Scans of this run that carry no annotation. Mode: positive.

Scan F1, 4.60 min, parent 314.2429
strong (>30%): 159.0731 172.0803 175.0685
medium (5-30%): 158.0645 160.0782 162.0590 184.0821 188.0741 216.1064 296.2031

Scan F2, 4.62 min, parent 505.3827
strong (>30%): 153.1337 171.1405
medium (5-30%): 107.0871 135.1229 154.1392 199.1801 203.0308 286.1457 376.2805 416.8094

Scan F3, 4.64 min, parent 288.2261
strong (>30%): 175.0674 186.0600 286.1877
medium (5-30%): 146.0649 147.0724 176.0715 187.0618 188.0749 189.0826 202.0912

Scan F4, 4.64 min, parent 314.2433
strong (>30%): 159.0716 160.0778 162.0592 172.0796 175.0667 184.0802 188.0757
medium (5-30%): 146.0630 158.0646 296.2072

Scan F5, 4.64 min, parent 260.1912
strong (>30%): 175.0675
medium (5-30%): 146.0646 147.0686 159.0761 162.0559 165.0676 176.0685 188.0750 200.0756 258.1490

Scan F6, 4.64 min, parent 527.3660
strong (>30%): 169.0518 211.1343 357.1926 381.2661
medium (5-30%): 187.0727 197.1345 291.2362 305.1037 382.2625 405.1800

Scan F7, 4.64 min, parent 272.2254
strong (>30%): 159.0716 172.0846 173.0900 175.0696 184.0791 185.0865 188.0757 270.1933
medium (5-30%): 168.0785 186.0940

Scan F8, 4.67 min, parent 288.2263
strong (>30%): 175.0691 186.0603 188.0766 286.1885
medium (5-30%): 146.0651 147.0733 176.0711 187.0644 189.0833 202.0909

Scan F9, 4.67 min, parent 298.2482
strong (>30%): 159.0732 172.0811
medium (5-30%): 160.0765 173.0873 184.0793 185.0862 186.0943 198.0947 210.0969 296.2059

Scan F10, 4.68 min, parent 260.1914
strong (>30%): 175.0669 188.0727
medium (5-30%): 132.0684 146.0599 147.0739 159.0777 161.0468 176.0714 186.0576 258.1530

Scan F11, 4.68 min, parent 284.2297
strong (>30%): 175.0665 184.0793 186.0596
medium (5-30%): 146.0622 159.0736 172.0826 174.0597 185.0865 188.0771 202.0904

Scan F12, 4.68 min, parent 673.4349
strong (>30%): 315.1091 333.1172 381.2678 527.3242
medium (5-30%): 211.1369 357.1974 358.2037 503.2425 504.2423 561.2924

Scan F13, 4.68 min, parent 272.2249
strong (>30%): 159.0731 172.0758 184.0847 185.0887 186.0610 270.1918
medium (5-30%): 146.0491 160.0776 183.0666 199.0993

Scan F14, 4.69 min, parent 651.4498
strong (>30%): 135.1191 153.1322 171.1416
medium (5-30%): 111.1198 153.0600 154.1338 172.1465 189.1508 239.0940 257.1099

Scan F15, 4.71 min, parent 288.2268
strong (>30%): 175.0688 188.0768
medium (5-30%): 146.0647 147.0728 176.0716 186.0603 189.0830 286.1897
weak (<5%): 202.0927

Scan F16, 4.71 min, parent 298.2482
strong (>30%): 159.0731 172.0813
medium (5-30%): 160.0775 173.0861 184.0811 185.0867 186.0947 198.0965 296.2060
weak (<5%): 212.1073

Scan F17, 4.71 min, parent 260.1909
strong (>30%): 147.0633 175.0701 186.0543
medium (5-30%): 118.0740 119.0734 158.0600 159.0714 176.0760 187.0643 190.0753

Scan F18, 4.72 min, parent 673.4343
strong (>30%): 315.1096 381.2652 391.1646 503.2498 527.3170
medium (5-30%): 211.1272 212.1443 316.1104 357.1856 528.3273

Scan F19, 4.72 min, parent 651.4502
strong (>30%): 153.1327 171.1432
medium (5-30%): 93.0742 129.0607 135.1220 153.0629 154.1366 172.1430 239.0937 275.1165

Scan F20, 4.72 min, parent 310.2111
strong (>30%): 159.0721 172.0811 175.0672
medium (5-30%): 125.0731 158.0655 162.0617 173.1016 184.0836 185.0859 308.1625

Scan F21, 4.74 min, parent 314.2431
strong (>30%): 159.0729 172.0819 175.0682
medium (5-30%): 158.0656 160.0782 162.0602 184.0802 186.0910 188.0770 198.0972

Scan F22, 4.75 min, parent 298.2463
strong (>30%): 159.0733 172.0819 184.0805 296.2057
medium (5-30%): 173.0876 185.0886 196.0817 198.0945 210.0956 211.1053

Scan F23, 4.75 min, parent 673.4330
strong (>30%): 315.1112 381.2651 503.2491 527.3286
medium (5-30%): 314.2238 316.1121 333.1306 382.2820 504.2549 528.3411

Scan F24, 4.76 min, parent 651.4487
strong (>30%): 153.1326 171.1444
medium (5-30%): 97.0703 135.1220 153.0614 154.0614 154.1384 172.1443 189.1554 239.0973

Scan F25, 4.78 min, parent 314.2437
strong (>30%): 159.0734 172.0809 175.0674
medium (5-30%): 158.0669 160.0786 162.0602 176.0747 184.0806 188.0761 198.0974

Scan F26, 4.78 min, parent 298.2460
strong (>30%): 159.0725 172.0820 184.0780 185.0871
medium (5-30%): 160.0782 168.0857 173.0874 186.0935 210.0995 296.2032

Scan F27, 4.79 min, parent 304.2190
strong (>30%): 302.2206
medium (5-30%): 146.0679 159.0747 172.0939 175.0665 186.0931 188.0833 200.1084 230.1281 301.2358

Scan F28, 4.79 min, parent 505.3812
strong (>30%): 153.1321 171.1422
medium (5-30%): 69.0749 97.0657 111.1218 125.1362 135.1230 154.1361 172.1504 189.1586

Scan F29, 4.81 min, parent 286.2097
strong (>30%): 175.0673 186.0603
medium (5-30%): 146.0629 147.0698 176.0724 187.0625 188.0738 200.0739 201.0842 202.0914

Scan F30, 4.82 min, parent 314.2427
strong (>30%): 146.0651 159.0721 172.0807 175.0668 188.0758 312.2342
medium (5-30%): 160.0791 174.0608 176.0716 198.0938

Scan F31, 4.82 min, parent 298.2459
strong (>30%): 159.0724 172.0801 184.0803 185.0869 186.0901
medium (5-30%): 160.0750 168.0811 187.0990 198.0927 296.2058

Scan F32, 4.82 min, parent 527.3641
strong (>30%): 211.1327 357.1929 381.2684 382.2684
medium (5-30%): 84.0557 187.0729 212.1379 244.1731 329.1529 360.0764

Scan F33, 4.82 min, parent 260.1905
strong (>30%): 133.0519 146.0618 147.0684 159.0686 175.0642
medium (5-30%): 154.0785 162.0597 168.0869 176.0716 258.1548

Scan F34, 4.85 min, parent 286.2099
strong (>30%): 175.0679 186.0599
medium (5-30%): 146.0643 147.0704 174.0579 176.0715 187.0623 188.0748 200.0749 202.0917

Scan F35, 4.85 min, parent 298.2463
strong (>30%): 159.0726 172.0817 184.0803 185.0872
medium (5-30%): 168.0863 173.0865 186.0926 198.0947 210.0988 296.2039

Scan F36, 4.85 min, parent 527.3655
strong (>30%): 211.1316 357.1929 381.2669
medium (5-30%): 169.0552 260.1640 269.1856 303.0920 358.2070 382.2619 383.2747

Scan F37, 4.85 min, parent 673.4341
strong (>30%): 315.1109 381.2657
medium (5-30%): 211.1357 316.1169 333.1175 382.2691 503.2458 504.2471 527.3160 528.3146

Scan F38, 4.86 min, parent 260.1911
strong (>30%): 175.0648
medium (5-30%): 84.9345 110.1028 146.0713 147.0709 186.0605 188.0777 191.0607 250.0851 258.1611

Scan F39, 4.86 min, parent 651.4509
strong (>30%): 153.1319 171.1420
medium (5-30%): 85.0344 95.0896 111.1189 135.1204 154.1355 189.1498 239.0940 293.1289

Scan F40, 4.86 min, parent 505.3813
strong (>30%): 153.1316 171.1438
medium (5-30%): 95.0834 110.1095 111.1217 115.0803 135.1234 154.1323 172.1461 409.1418

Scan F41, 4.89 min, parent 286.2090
strong (>30%): 175.0666 186.0597
medium (5-30%): 146.0652 147.0728 174.0585 176.0717 187.0617 188.0739 200.0748 202.0875

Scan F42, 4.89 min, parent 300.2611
strong (>30%): 159.0732 184.0799 298.2230
medium (5-30%): 160.0764 172.0806 173.0863 185.0881 186.0950
weak (<5%): 168.0855 198.0946

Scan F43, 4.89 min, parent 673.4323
strong (>30%): 211.1378 315.1104 381.2657 503.2531
medium (5-30%): 187.0629 316.1104 333.1222 357.1927 382.2676 527.3215

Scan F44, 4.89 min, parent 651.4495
strong (>30%): 153.1319 171.1440
medium (5-30%): 85.0327 95.0910 111.1226 135.1209 154.1331 172.1476 189.1531 239.0981

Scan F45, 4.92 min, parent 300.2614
strong (>30%): 159.0728 184.0802 298.2217
medium (5-30%): 160.0757 172.0804 185.0888 186.0928
weak (<5%): 168.0856 173.0859 198.0926

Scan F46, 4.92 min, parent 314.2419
strong (>30%): 159.0724 175.0673 188.0748 312.2363
medium (5-30%): 146.0642 160.0760 172.0813 174.0605 184.0807 202.0875

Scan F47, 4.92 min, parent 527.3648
strong (>30%): 211.1335 357.1917 381.2631
medium (5-30%): 187.0558 281.1549 358.1940 376.8882 379.2475 382.2724 383.2608

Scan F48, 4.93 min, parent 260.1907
strong (>30%): 133.0595 146.0627 147.0725 159.0716 160.0781 162.0600 175.0650 176.0635 188.0772 258.1633

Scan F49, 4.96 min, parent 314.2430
strong (>30%): 159.0726 172.0811 175.0678 188.0768 312.2367
medium (5-30%): 146.0628 174.0619 176.0716 184.0806 198.0971

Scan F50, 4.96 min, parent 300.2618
strong (>30%): 159.0721 184.0808 298.2219
medium (5-30%): 160.0772 168.0853 172.0806 185.0892 186.0925
weak (<5%): 173.0864

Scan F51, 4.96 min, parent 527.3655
strong (>30%): 211.1371 357.1942 381.2662
medium (5-30%): 169.0498 187.0590 209.1159 212.1385 229.1426 358.1925 382.2614

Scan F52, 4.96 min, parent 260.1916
strong (>30%): 175.0675
medium (5-30%): 130.0691 146.0696 147.0724 159.0644 174.0643 176.0677 186.0751 188.0762 200.9837

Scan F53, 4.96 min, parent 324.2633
strong (>30%): 159.0743 172.0768 184.0792 198.0946
medium (5-30%): 73.0688 160.0804 178.0223 185.0817 199.1075 200.1081

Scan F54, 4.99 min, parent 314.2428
strong (>30%): 146.0640 159.0718 172.0781 175.0687 184.0787 188.0752 312.2353
medium (5-30%): 162.0623 174.0583 186.0918

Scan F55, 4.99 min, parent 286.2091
strong (>30%): 175.0674 186.0603
medium (5-30%): 146.0634 174.0577 176.0736 188.0744 189.0833 200.0708 201.0733 202.0889

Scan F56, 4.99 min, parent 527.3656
strong (>30%): 211.1370 357.1913 381.2650 382.2725
medium (5-30%): 169.0601 227.1015 263.1230 268.1824 305.1260 358.1956

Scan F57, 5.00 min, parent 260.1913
strong (>30%): 146.0657 175.0690 186.0633
medium (5-30%): 147.0633 160.0696 171.0666 172.0769 174.8219 188.0796 238.1448

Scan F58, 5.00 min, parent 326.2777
strong (>30%): 159.0700 172.0793 184.0768 198.0959 200.1080 324.2373
medium (5-30%): 160.0744 190.0337 199.0999 212.1156

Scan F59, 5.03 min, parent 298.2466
strong (>30%): 159.0731 172.0805 184.0815 185.0874
medium (5-30%): 160.0768 168.0856 173.0875 186.0960 198.0988 199.1000

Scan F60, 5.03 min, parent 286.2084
strong (>30%): 175.0672 186.0595 188.0741
medium (5-30%): 146.0615 147.0712 174.0597 176.0732 187.0654 200.0755 202.0936

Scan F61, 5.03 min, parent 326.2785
strong (>30%): 159.0740 172.0797 198.0947 324.2353
medium (5-30%): 160.0776 173.0829 184.0786 185.0868 200.1137 202.0881

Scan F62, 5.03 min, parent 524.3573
strong (>30%): 211.1363 357.1884 381.2659
medium (5-30%): 153.1337 169.0472 187.0645 203.0316 287.1180 300.2363 423.1990

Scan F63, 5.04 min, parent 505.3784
strong (>30%): 135.1208 153.1326 171.1435
medium (5-30%): 95.0898 107.0875 109.1052 136.1235 154.1344 161.1310
weak (<5%): 111.0845

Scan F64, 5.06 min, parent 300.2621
strong (>30%): 159.0731 172.0813 298.2218
medium (5-30%): 160.0789 173.0853 184.0804 185.0868 186.0935
weak (<5%): 198.0953

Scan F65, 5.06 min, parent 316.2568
strong (>30%): 159.0733 175.0672 188.0790 314.2186
medium (5-30%): 146.0625 162.0659 172.0793 174.0589 186.0970 189.0774

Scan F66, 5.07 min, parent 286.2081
strong (>30%): 175.0683 186.0600
medium (5-30%): 146.0637 147.0698 176.0763 187.0652 188.0733 189.0837 200.0711 201.0819

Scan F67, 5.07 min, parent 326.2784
strong (>30%): 159.0732 172.0808 184.0795 198.0954 324.2359
medium (5-30%): 160.0784 173.0809 183.0707 186.0955 199.0936

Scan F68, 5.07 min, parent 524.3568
strong (>30%): 211.1363 357.1935 381.2655
medium (5-30%): 98.9822 129.0680 135.1198 153.1267 171.1439 185.0187 411.2207

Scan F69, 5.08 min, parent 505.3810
strong (>30%): 153.1329 171.1425
medium (5-30%): 107.0903 111.0913 135.1211 154.1362
weak (<5%): 95.0908 97.0687

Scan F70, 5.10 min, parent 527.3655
strong (>30%): 211.1363 357.1934 381.2655 382.2642
medium (5-30%): 169.0488 187.0609 229.1427 305.1238 358.1991 412.2034

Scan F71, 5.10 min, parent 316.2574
strong (>30%): 159.0719 314.2181
medium (5-30%): 162.0583 172.0825 175.0679 176.0694 186.0963 188.0761 200.1135 298.2202

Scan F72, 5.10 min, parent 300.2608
strong (>30%): 159.0703 172.0817 184.0787 298.2218
medium (5-30%): 160.0756 173.0838 175.0726 185.0888 198.1563 199.1036

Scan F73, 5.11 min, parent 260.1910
strong (>30%): 175.0662 176.0683 186.0809
medium (5-30%): 146.0678 147.0787 159.0794 160.0778 188.0744 204.1773 244.1633

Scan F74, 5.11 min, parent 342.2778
strong (>30%): 159.0726 172.0802 175.0726 340.2309
medium (5-30%): 158.0635 162.0567 176.0801 212.1039 230.1763 322.2281

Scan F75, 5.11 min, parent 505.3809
strong (>30%): 153.1320 171.1422
medium (5-30%): 135.1219 154.1354
weak (<5%): 69.0744 97.0682 107.0909 109.1061 172.1449

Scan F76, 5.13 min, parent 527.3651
strong (>30%): 211.1351 357.1927 381.2663
medium (5-30%): 153.1308 212.1413 324.0963 358.2070 382.2706 383.2710 411.2223

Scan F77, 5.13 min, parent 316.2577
strong (>30%): 159.0746 162.0598 172.0826 175.0670 186.0957 314.2194
medium (5-30%): 158.0637 173.0844 174.0632 188.0760

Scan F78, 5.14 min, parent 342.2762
strong (>30%): 159.0721 160.0748 172.0821 186.0677 198.0927 244.1379 324.2404 340.2288
medium (5-30%): 173.0905 199.0999

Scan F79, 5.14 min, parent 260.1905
strong (>30%): 147.0712 175.0705 176.0707 186.0579 188.0859 189.0863 200.1085 258.1942
medium (5-30%): 144.0872 162.0681

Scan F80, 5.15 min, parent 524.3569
strong (>30%): 153.1284 211.1350 357.1937 381.2665
medium (5-30%): 169.0576 171.1452 187.0670 214.0954 287.1139 382.2583

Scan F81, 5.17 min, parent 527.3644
strong (>30%): 211.1372 357.1933 381.2650 382.2648
medium (5-30%): 169.0486 187.0670 212.1378 339.1860 358.1940 359.1949

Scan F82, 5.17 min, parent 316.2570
strong (>30%): 159.0720 175.0675 186.0918 314.2208
medium (5-30%): 146.0622 147.0746 162.0581 172.0808 174.0629 188.0758

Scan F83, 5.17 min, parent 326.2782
strong (>30%): 159.0722 172.0823 184.0799 324.2390
medium (5-30%): 160.0779 173.0867 183.0714 185.0876 186.0939 198.0967

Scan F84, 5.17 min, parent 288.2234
strong (>30%): 175.0694 186.0591 286.1836
medium (5-30%): 146.0655 147.0673 162.0615 185.0822 187.0654 188.0785 200.0755

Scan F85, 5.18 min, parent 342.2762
strong (>30%): 159.0719 160.0795 172.0807 176.0720 184.0835 188.0773 210.0974 244.1399 324.2449 340.2329

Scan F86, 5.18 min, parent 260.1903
strong (>30%): 175.0672
medium (5-30%): 119.0736 159.0741 172.1025 176.0717 186.0918 188.0813 189.0839 193.1018 258.1432

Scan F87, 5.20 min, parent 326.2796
strong (>30%): 159.0735 172.0807 184.0791 198.0964 324.2388
medium (5-30%): 160.0792 173.0865 185.0884 186.0954 199.0979

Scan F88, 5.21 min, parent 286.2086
strong (>30%): 175.0659 186.0619
medium (5-30%): 146.0656 147.0731 173.0908 174.0628 176.0731 187.0661 188.0749 202.0884

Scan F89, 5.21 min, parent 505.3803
strong (>30%): 153.1326 171.1428
medium (5-30%): 135.1213 154.1354 172.1464
weak (<5%): 97.0660 107.0873 136.1241

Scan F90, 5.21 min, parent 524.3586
strong (>30%): 211.1334 357.1914 381.2633
medium (5-30%): 153.1309 154.1344 171.1445 187.0633 229.1531 358.2053 382.2660

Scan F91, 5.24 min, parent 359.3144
strong (>30%): 69.0734 97.0685 109.1085 135.1209 153.1324
medium (5-30%): 79.0603 83.0899 93.0736 111.1245 115.0807

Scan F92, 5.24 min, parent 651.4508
strong (>30%): 135.1232 153.1322 171.1423
medium (5-30%): 97.0641 111.1221 129.0538 147.0714 229.1049 239.1009 275.1173

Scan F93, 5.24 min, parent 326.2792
strong (>30%): 159.0733 172.0820 198.0934 324.2383
medium (5-30%): 173.0905 174.0902 186.0984 190.0365 199.1037 214.1145

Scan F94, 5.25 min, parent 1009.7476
strong (>30%): 153.1330 171.1439 189.1534
medium (5-30%): 135.1222 172.1463 293.1282 341.2752 359.2825
weak (<5%): 154.1366 239.0984

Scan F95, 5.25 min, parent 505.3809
strong (>30%): 153.1331 171.1432
medium (5-30%): 97.0707 111.1156 135.1226 154.1354
weak (<5%): 93.0745 109.1089 172.1461 189.1533

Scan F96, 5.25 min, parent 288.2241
strong (>30%): 175.0674 186.0593 188.0731 286.1873
medium (5-30%): 146.0655 147.0637 174.0599 184.0865 189.0795 200.0744

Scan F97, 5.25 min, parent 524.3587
strong (>30%): 153.1347 211.1355 357.1961 381.2695
medium (5-30%): 97.0704 169.0558 171.1437 263.0517 382.2653 397.2277

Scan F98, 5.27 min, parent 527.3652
strong (>30%): 211.1354 357.1918 381.2659 382.2670
medium (5-30%): 169.0519 187.0580 188.0708 212.1373 358.2001 509.3248

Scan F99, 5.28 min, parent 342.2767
strong (>30%): 159.0728 172.0789 184.0777 198.0940 324.2377
medium (5-30%): 160.0818 173.0856 186.0936 196.0717 223.9912

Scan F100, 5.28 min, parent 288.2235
strong (>30%): 175.0685 186.0616 286.1859
medium (5-30%): 146.0571 147.0713 159.0696 162.0618 187.0617 188.0741 198.1030

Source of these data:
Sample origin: Pseudomonas aeruginosa
Instrument: microTOF LC
Genotype: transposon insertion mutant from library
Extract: ethyl acetate/methanol
Strain: PA14
Dataset: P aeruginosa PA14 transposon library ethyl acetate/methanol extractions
